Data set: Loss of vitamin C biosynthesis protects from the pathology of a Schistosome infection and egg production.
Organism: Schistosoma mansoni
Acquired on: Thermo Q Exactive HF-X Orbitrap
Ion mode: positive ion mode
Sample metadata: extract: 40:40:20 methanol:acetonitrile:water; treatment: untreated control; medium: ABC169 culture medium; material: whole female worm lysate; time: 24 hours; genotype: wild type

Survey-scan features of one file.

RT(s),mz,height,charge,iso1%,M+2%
67,357.214,2.9e6,2,36,-
67,101.059,2.9e6,-,-,-
67,600.466,2.8e6,-,-,-
68,109.101,5.7e7,1,6,-
68,806.567,5.0e7,1,51,-
68,808.583,4.3e7,1,58,-
68,834.598,1.8e7,-,-,-
68,123.080,1.7e7,1,6,-
68,424.319,1.6e7,1,30,-
68,780.552,1.2e7,1,54,-
68,330.190,8.9e6,1,19,-
68,97.064,8.2e6,-,-,-
68,243.182,7.6e6,-,-,-
68,599.388,6.5e6,1,43,-
68,121.101,6.3e6,-,-,-
68,107.085,5.8e6,-,-,-
68,471.305,5.6e6,1,35,-
68,830.567,5.6e6,1,57,-
68,425.134,4.8e6,1,25,-
68,396.331,4.8e6,-,-,-
68,352.305,4.5e6,-,-,-
68,137.096,4.5e6,-,-,-
68,804.550,4.0e6,1,49,-
68,860.614,3.7e6,-,-,-
68,331.130,3.6e6,-,-,-
68,768.551,3.5e6,-,-,-
68,291.252,3.4e6,-,-,-
68,856.582,3.3e6,1,46,-
68,211.132,3.1e6,-,-,-
68,512.414,3.0e6,1,23,-
68,420.200,3.0e6,-,-,-
68,440.357,3.0e6,1,26,-
68,181.122,2.9e6,-,-,-
68,598.486,2.8e6,-,-,-
68,226.216,2.8e6,-,-,-
68,713.419,2.8e6,1,48,-
68,618.403,2.8e6,-,-,-
69,316.211,8.3e8,1,14,-
69,782.568,1.2e8,1,44,12
69,254.174,4.2e7,1,14,-
69,810.598,3.9e7,-,-,-
69,416.226,2.0e7,1,23,-
69,300.179,1.6e7,1,20,-
69,284.206,1.6e7,1,12,-
69,102.091,1.5e7,-,-,-
69,832.583,1.2e7,1,53,-
69,223.153,1.1e7,-,-,-
69,184.169,8.6e6,-,-,-
69,84.081,7.6e6,-,-,-
69,118.065,7.3e6,-,-,-
69,858.599,5.3e6,1,44,-
69,374.216,4.9e6,-,-,-
69,245.135,3.8e6,-,-,-
69,358.221,3.5e6,-,-,-
69,268.262,3.5e6,-,-,-
69,103.075,3.2e6,-,-,-
69,574.378,3.1e6,-,-,-
69,754.536,2.8e6,-,-,-
70,240.180,1.1e8,1,7,-
70,283.117,7.3e6,-,-,-
70,268.132,3.7e6,-,-,-
70,230.174,3.5e6,-,-,-
70,796.583,3.3e6,1,44,-
70,746.567,3.0e6,1,61,-
71,758.567,1.7e7,1,53,-
71,732.551,1.5e7,1,38,-
71,836.613,1.3e7,1,47,-
71,835.602,1.0e7,-,-,-
71,485.357,8.0e6,1,30,-
71,388.232,5.9e6,-,-,-
71,376.232,4.9e6,-,-,-
71,706.536,4.2e6,-,-,-
71,167.106,3.2e6,-,-,-
71,756.550,3.2e6,-,-,-
71,244.190,3.0e6,-,-,-
73,733.553,5.7e6,-,-,-
73,127.111,5.0e6,-,-,-
73,202.107,4.2e6,-,-,-
73,80.049,3.3e6,-,-,-
73,261.109,3.0e6,-,-,-
73,169.085,2.9e6,-,-,-
74,760.583,3.2e7,1,49,12
74,788.614,7.6e6,1,54,-
74,125.096,4.6e6,-,-,-
74,216.101,3.5e6,-,-,-
74,744.588,3.2e6,1,50,-
74,401.158,3.2e6,-,-,-
75,288.289,2.0e7,1,17,-
75,811.602,1.9e7,1,29,9
75,216.122,1.5e7,-,-,-
75,786.598,1.3e7,1,56,-
75,255.158,8.8e6,-,-,-
75,734.567,7.9e6,1,43,-
75,318.217,7.4e6,-,-,-
75,316.320,6.9e6,-,-,-
75,186.112,5.8e6,-,-,-
75,302.159,4.6e6,-,-,-
75,367.164,4.1e6,1,27,-
75,564.357,4.0e6,-,-,-
75,272.185,3.5e6,-,-,-
75,198.148,3.5e6,-,-,-
75,602.373,3.3e6,1,55,-
75,316.109,3.2e6,-,-,-
75,155.106,3.1e6,-,-,-
75,190.086,3.0e6,-,-,-
75,352.211,2.8e6,-,-,-
76,166.086,7.1e8,1,6,-
76,138.055,3.5e7,1,6,-
76,701.557,1.4e7,1,45,-
76,122.096,1.1e7,-,-,-
76,146.117,6.5e6,-,-,-
76,212.200,6.0e6,-,-,-
76,244.154,5.4e6,-,-,-
76,209.138,5.2e6,-,-,-
76,170.117,4.6e6,-,-,-
76,142.122,4.5e6,-,-,-
76,115.075,4.3e6,-,-,-
76,165.078,3.6e6,-,-,-
76,120.080,3.1e6,-,-,-
76,217.154,3.1e6,-,-,-
76,225.379,3.1e6,-,-,-
76,144.101,3.0e6,-,-,-
76,304.284,2.9e6,-,-,-
76,170.153,2.9e6,-,-,-
77,128.107,9.8e7,-,-,-
77,230.247,4.9e7,-,-,-
77,258.278,4.0e7,1,12,-
77,287.080,2.7e7,-,-,-
77,216.195,2.7e7,-,-,-
77,207.112,2.2e7,1,13,-
77,388.253,1.8e7,-,-,-
77,344.227,1.5e7,-,-,-
77,432.279,1.3e7,-,-,-
77,480.344,1.3e7,1,21,-
77,508.375,1.2e7,1,30,-
77,476.305,1.1e7,1,23,-
77,572.369,8.4e6,1,31,-
77,156.138,7.8e6,-,-,-
77,578.416,6.9e6,1,28,-
77,184.073,6.4e6,-,-,-
77,436.353,5.3e6,-,-,-
77,327.200,5.0e6,-,-,-
77,165.031,4.9e6,-,-,-
77,203.139,4.9e6,-,-,-
77,158.117,4.8e6,-,-,-
77,371.227,4.5e6,-,-,-
77,703.572,4.0e6,-,-,-
77,729.589,4.0e6,-,-,-
77,428.372,3.8e6,-,-,-
77,283.174,3.6e6,-,-,-
77,86.096,3.6e6,-,-,-
77,675.541,3.6e6,-,-,-
78,496.339,3.0e8,1,21,3
78,524.370,2.9e8,1,24,4
78,522.354,7.5e7,1,24,-
78,160.042,6.9e7,-,-,-
78,550.385,3.9e7,1,27,-
78,335.105,3.5e7,1,13,-
78,176.070,2.8e7,-,-,-
78,140.107,2.3e7,-,-,-
78,438.296,1.7e7,1,14,-
78,544.338,1.5e7,1,30,-
78,520.336,1.3e7,1,18,-
78,548.369,1.3e7,1,27,-
78,482.323,1.2e7,-,-,-
78,482.359,9.0e6,-,-,-
78,570.354,7.9e6,1,41,-
78,172.133,7.6e6,-,-,-
78,510.354,7.1e6,1,41,-
78,195.122,7.0e6,-,-,-
78,546.353,6.6e6,1,47,-
78,552.401,6.5e6,1,42,-
78,239.148,6.2e6,-,-,-
78,464.312,5.9e6,-,-,-
78,111.116,5.7e6,-,-,-
78,114.037,5.0e6,-,-,-
78,166.090,4.8e6,-,-,-
78,494.323,4.7e6,-,-,-
78,568.338,4.4e6,-,-,-
78,439.290,3.8e6,-,-,-
78,343.294,3.7e6,-,-,-
78,506.359,3.7e6,-,-,-
78,510.391,3.7e6,-,-,-
78,508.338,3.6e6,-,-,-
78,126.091,3.3e6,-,-,-
78,240.231,3.2e6,-,-,-
78,576.400,3.0e6,-,-,-
79,341.304,2.6e7,-,-,-
79,302.195,8.5e6,-,-,-
79,94.065,3.0e6,-,-,-
82,167.089,1.7e7,-,-,-
84,235.118,1.0e7,1,8,-
90,134.117,4.1e6,-,-,-
91,123.055,2.6e7,-,-,-
92,118.086,9.3e6,-,-,-
96,118.086,3.8e7,-,-,-
104,123.055,2.4e7,-,-,-
106,118.086,3.2e8,-,-,-
111,118.086,6.1e8,-,-,-
111,140.068,5.9e6,1,5,-
